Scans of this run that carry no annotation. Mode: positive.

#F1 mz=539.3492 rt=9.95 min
107.048	162
191.143	171
209.096	111
249.165	97
251.143	134
267.174	202
295.170	460
296.172	107
313.181	999
314.184	311

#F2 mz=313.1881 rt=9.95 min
119.086	224
121.063	230
123.044	220
123.079	750
183.119	200
225.130	230
239.177	196
253.121	328
267.174	508
295.172	999

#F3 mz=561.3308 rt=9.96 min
286.200	17
335.162	82
336.162	13
353.172	999
353.220	44
354.174	220
354.237	13
355.174	45
418.292	11

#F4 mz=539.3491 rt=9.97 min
107.049	150
191.144	152
193.089	123
225.128	158
249.163	125
251.146	169
267.174	147
295.170	407
313.181	999
314.183	157

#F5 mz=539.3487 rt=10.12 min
107.049	138
191.144	282
207.117	114
225.128	103
251.143	116
267.175	228
277.159	111
295.169	468
313.180	999
314.183	211

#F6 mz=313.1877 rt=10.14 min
123.081	478
207.116	274
211.112	242
217.125	259
225.128	426
253.121	312
267.175	592
277.159	223
285.185	239
295.170	999

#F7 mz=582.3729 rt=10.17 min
191.143	182
267.176	363
277.158	216
295.169	958
296.174	177
313.181	340
356.191	233
357.187	999
358.192	276
565.332	214

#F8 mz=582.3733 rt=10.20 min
253.122	169
267.175	332
295.169	886
296.177	130
313.178	369
339.176	148
356.191	228
357.187	999
358.190	244
565.333	165

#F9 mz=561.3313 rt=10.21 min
335.159	99
336.164	25
353.172	999
354.176	215
355.177	20

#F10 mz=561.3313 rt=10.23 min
335.162	79
336.169	22
353.172	999
353.241	11
354.177	189
354.223	15
355.180	24

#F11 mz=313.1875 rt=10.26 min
107.083	210
123.081	407
155.084	210
207.117	283
211.112	243
225.128	378
239.182	234
253.121	283
267.175	396
295.170	999

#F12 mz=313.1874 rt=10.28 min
123.080	291
163.113	289
197.131	313
199.113	293
207.116	257
225.128	359
253.124	234
267.176	464
285.186	241
295.168	999

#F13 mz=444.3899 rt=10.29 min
95.085	519
121.105	551
163.149	999
181.158	463
193.158	564
209.153	680
211.170	582
228.195	900
229.192	711
245.174	544

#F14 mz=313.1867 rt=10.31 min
99.048	276
127.037	216
207.115	303
211.116	218
225.128	491
253.123	362
253.148	227
255.135	222
267.173	486
295.170	999

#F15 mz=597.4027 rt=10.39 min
133.064	232
256.235	204
267.175	414
295.167	782
313.180	261
357.192	294
367.219	333
379.176	458
521.400	302
581.408	999

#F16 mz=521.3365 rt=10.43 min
107.050	293
191.143	841
255.136	204
267.176	388
277.160	198
283.169	123
295.169	999
296.174	191
313.181	866
314.182	214

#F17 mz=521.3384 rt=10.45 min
107.048	290
191.144	754
267.173	251
277.157	108
285.184	125
295.170	999
296.172	194
313.180	659
314.185	143
503.313	120

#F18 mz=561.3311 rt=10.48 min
313.183	10
314.181	14
335.161	105
336.163	14
353.173	999
354.175	187
355.178	42

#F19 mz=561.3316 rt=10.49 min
335.161	100
336.168	15
353.172	999
353.249	16
354.175	204
354.239	18
355.176	37

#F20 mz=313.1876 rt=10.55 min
123.082	569
159.080	320
170.109	330
193.105	342
207.114	342
217.101	477
217.111	360
249.166	354
267.173	843
295.169	999

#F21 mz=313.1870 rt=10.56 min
123.046	303
131.084	275
157.104	366
211.106	307
225.126	312
239.184	268
253.121	524
267.178	375
271.142	271
295.167	999

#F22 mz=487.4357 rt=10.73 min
109.100	94
149.132	64
163.147	90
191.179	355
205.197	136
217.198	62
219.210	77
409.383	999
410.384	300
427.392	76

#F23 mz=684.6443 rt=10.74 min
109.101	101
149.132	102
163.148	104
191.180	302
219.211	532
409.383	500
410.385	168
427.393	999
428.397	340
444.419	200

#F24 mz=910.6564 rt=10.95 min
712.560	168
713.567	89
714.568	35
730.573	999
731.576	511
732.572	368
733.580	84
892.628	153
893.634	104
894.624	36

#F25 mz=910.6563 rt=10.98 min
712.563	143
730.573	999
730.649	63
730.659	60
731.577	471
732.577	308
733.566	56
892.625	196
893.630	89
894.622	61

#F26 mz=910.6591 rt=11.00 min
712.564	115
713.570	63
714.561	65
730.575	999
731.576	418
732.572	269
733.576	64
892.626	188
893.625	85
894.623	56

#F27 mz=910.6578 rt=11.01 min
712.567	132
713.568	56
730.572	999
730.662	34
731.577	453
732.573	330
733.580	72
892.629	190
893.628	102
894.622	58

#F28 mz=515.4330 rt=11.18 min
119.083	223
151.106	127
159.116	135
205.169	143
341.280	195
381.304	227
421.350	266
439.356	999
440.352	183
441.374	152

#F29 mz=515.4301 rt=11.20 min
83.021	115
109.100	113
135.119	217
189.168	158
191.185	201
193.155	153
283.241	106
341.288	131
421.342	159
439.357	999

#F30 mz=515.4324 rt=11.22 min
135.121	162
147.120	158
149.132	170
193.157	155
197.087	150
341.287	164
421.345	457
439.358	999
440.377	157
457.368	219

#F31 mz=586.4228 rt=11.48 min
175.076	147
221.190	343
225.127	168
227.109	272
253.121	167
267.172	463
285.184	191
295.170	999
296.172	166
313.182	772

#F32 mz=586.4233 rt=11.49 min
175.075	224
221.190	383
227.106	296
265.158	169
267.174	701
277.161	321
285.186	220
295.170	999
296.172	169
313.179	935

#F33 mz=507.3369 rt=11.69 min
96.092	160
109.103	416
111.115	167
135.116	195
137.132	179
147.113	231
163.147	425
415.396	207
489.415	999
505.299	781

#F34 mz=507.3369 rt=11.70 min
81.071	422
95.085	300
428.389	240
449.351	197
471.401	205
477.309	225
489.413	772
490.416	210
491.430	272
505.307	999

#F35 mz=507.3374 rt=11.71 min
95.086	317
109.100	434
121.101	298
177.173	282
304.273	324
427.389	383
479.324	322
489.416	999
490.414	510
505.309	641

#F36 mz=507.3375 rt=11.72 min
109.100	218
217.204	236
229.193	190
427.392	198
428.405	237
445.405	271
471.398	300
489.414	999
490.425	203
505.307	373

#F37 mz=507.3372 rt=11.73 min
95.090	277
109.102	310
137.132	898
203.183	281
217.197	288
285.258	321
415.392	270
428.393	356
489.411	999
505.312	679

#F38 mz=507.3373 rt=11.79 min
95.085	297
123.115	477
137.133	407
163.149	325
177.165	332
191.179	378
285.255	332
489.405	999
490.416	394
505.309	722

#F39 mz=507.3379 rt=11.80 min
109.103	419
177.165	511
191.175	421
427.400	429
428.392	437
489.409	999
490.424	403
491.427	462
505.297	383
505.331	483

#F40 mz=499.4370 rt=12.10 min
137.133	86
175.152	102
177.165	156
217.197	120
261.256	125
411.362	123
423.358	188
441.372	93
481.357	91
497.392	999

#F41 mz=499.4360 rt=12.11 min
121.100	161
149.130	185
203.182	130
217.208	159
261.254	171
411.365	248
423.365	358
423.396	210
482.352	160
497.393	999

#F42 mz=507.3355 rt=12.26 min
319.193	228
409.373	140
471.407	137
489.315	626
489.414	999
490.415	390
491.318	189
491.328	205
491.432	133
505.303	286

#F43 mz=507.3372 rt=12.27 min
489.316	994
489.410	999
490.315	172
490.415	338
491.314	244
505.309	325

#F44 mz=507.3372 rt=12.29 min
165.092	126
471.394	167
489.316	555
489.418	999
490.317	384
490.408	201
491.314	299
505.305	188

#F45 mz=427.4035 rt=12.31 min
123.119	243
135.116	455
137.134	262
149.134	294
177.165	224
179.144	236
191.180	412
409.382	999
410.382	392
425.378	250

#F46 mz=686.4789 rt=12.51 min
219.177	83
279.123	321
280.127	59
335.187	86
445.186	999
446.189	216
501.247	424
502.256	115
557.310	186
558.313	69

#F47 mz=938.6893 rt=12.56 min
261.221	36
740.597	204
741.598	83
742.591	46
758.606	999
759.608	480
760.605	310
761.605	86
920.660	130
921.658	50

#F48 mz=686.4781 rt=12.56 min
219.176	103
279.124	395
280.126	65
335.186	94
445.186	999
446.189	266
501.249	456
502.256	116
557.315	198
558.314	81

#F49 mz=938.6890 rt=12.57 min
740.595	210
741.596	78
742.590	62
758.606	999
759.609	537
760.606	340
761.608	84
920.659	126
921.655	60
922.668	41

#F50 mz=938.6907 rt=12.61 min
278.250	33
740.596	204
741.595	78
742.593	52
758.605	999
759.609	458
760.604	291
761.608	62
920.654	99
921.661	55

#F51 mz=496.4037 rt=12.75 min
95.085	345
135.119	354
149.132	604
161.073	670
163.149	676
177.165	871
191.180	344
203.178	361
425.381	362
461.353	999

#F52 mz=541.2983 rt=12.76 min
183.065	53
192.140	27
240.126	39
264.122	87
282.134	31
338.195	64
505.309	999
506.316	278
507.309	312
508.313	59

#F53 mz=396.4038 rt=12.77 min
97.102	28
109.100	40
142.124	60
160.132	50
212.204	23
240.236	33
303.303	46
321.315	155
338.342	999
339.343	133

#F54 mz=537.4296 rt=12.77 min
163.150	256
238.111	276
262.109	326
281.297	775
282.280	615
299.302	999
336.182	385
392.258	203
461.355	530
505.306	611

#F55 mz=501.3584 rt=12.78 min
81.070	12
435.358	11
465.370	999
466.375	337
467.375	41

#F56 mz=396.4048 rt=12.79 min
97.101	29
111.115	26
114.092	20
142.124	30
212.198	25
303.304	61
321.315	138
322.321	33
338.342	999
339.346	151

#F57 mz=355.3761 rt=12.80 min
97.101	68
111.116	46
114.091	36
128.107	39
135.116	37
303.306	103
321.316	220
322.319	50
338.343	999
339.346	263

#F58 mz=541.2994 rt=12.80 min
183.066	30
240.121	14
264.123	85
282.129	18
338.200	62
339.202	15
505.310	999
506.313	284
507.310	331
508.309	37

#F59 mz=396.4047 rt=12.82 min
97.100	26
111.115	21
114.093	19
121.101	24
142.122	26
198.189	18
303.306	54
321.315	143
338.342	999
339.345	148

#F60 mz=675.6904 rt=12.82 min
97.101	19
111.116	17
128.107	14
142.123	14
303.305	40
321.316	128
322.319	29
338.343	999
339.346	238
340.349	25

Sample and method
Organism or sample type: Euphorbia horrida
MS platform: Maxis II q-TOF
Preparation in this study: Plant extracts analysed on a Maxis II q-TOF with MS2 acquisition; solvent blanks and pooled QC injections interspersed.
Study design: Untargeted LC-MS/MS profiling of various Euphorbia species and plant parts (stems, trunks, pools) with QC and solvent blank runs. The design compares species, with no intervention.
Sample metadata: material: stem
Title: Various plant parts
